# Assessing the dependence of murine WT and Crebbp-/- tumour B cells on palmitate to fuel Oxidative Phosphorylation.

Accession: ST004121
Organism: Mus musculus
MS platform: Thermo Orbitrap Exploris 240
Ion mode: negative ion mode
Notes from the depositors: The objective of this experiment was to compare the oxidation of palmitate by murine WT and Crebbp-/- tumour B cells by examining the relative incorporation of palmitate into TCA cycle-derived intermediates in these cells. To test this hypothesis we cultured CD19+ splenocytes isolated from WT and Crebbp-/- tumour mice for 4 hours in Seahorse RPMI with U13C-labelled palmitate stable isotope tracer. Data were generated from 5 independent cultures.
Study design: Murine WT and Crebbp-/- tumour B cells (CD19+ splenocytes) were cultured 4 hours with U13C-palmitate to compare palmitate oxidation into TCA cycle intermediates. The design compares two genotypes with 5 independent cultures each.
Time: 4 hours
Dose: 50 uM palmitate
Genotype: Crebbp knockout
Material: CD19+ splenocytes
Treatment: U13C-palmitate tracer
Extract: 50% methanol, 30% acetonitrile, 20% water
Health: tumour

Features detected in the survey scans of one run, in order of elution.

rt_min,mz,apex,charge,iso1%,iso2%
8.88,324.945,6.9e4,-,-,-
8.88,328.981,5.7e4,-,-,-
8.89,139.007,2.5e5,-,-,-
8.89,156.943,5.9e4,-,-,-
8.89,216.854,4.4e4,-,-,-
8.91,272.883,7.6e5,-,-,-
8.91,195.906,5.7e5,1,9,-
8.91,192.911,1.6e5,-,-,-
8.91,350.860,1.5e5,-,-,-
8.91,273.883,1.4e5,-,-,-
8.91,312.972,5.2e4,-,-,-
8.91,294.831,4.6e4,-,-,-
8.91,261.016,4.0e4,-,-,-
8.91,503.962,3.9e4,-,-,-
8.92,147.021,7.4e5,-,-,-
8.92,239.034,7.0e5,1,7,4
8.92,101.024,5.7e5,-,-,-
8.92,243.028,1.4e5,-,-,-
8.92,463.969,8.1e4,-,-,-
8.92,136.991,7.7e4,-,-,-
8.92,463.978,6.8e4,-,-,-
8.92,198.992,3.9e4,-,-,-
8.94,637.110,2.7e5,1,24,-
8.94,853.052,2.1e5,1,33,-
8.94,469.986,1.8e5,-,-,-
8.94,659.093,1.5e5,1,21,-
8.94,875.035,1.1e5,-,-,-
8.94,487.984,9.7e4,-,-,-
8.94,525.981,7.1e4,-,-,-
8.94,607.973,6.4e4,-,-,-
8.94,481.979,4.9e4,-,-,-
8.94,437.007,4.8e4,-,-,-
8.94,491.968,4.6e4,-,-,-
8.94,240.019,4.5e4,-,-,-
8.94,204.051,4.2e4,-,-,-
8.95,503.999,5.9e5,1,14,-
8.95,466.002,3.1e5,1,21,13
8.95,290.968,5.7e4,-,-,-
8.95,529.996,5.3e4,-,-,-
8.95,106.506,4.4e4,-,-,-
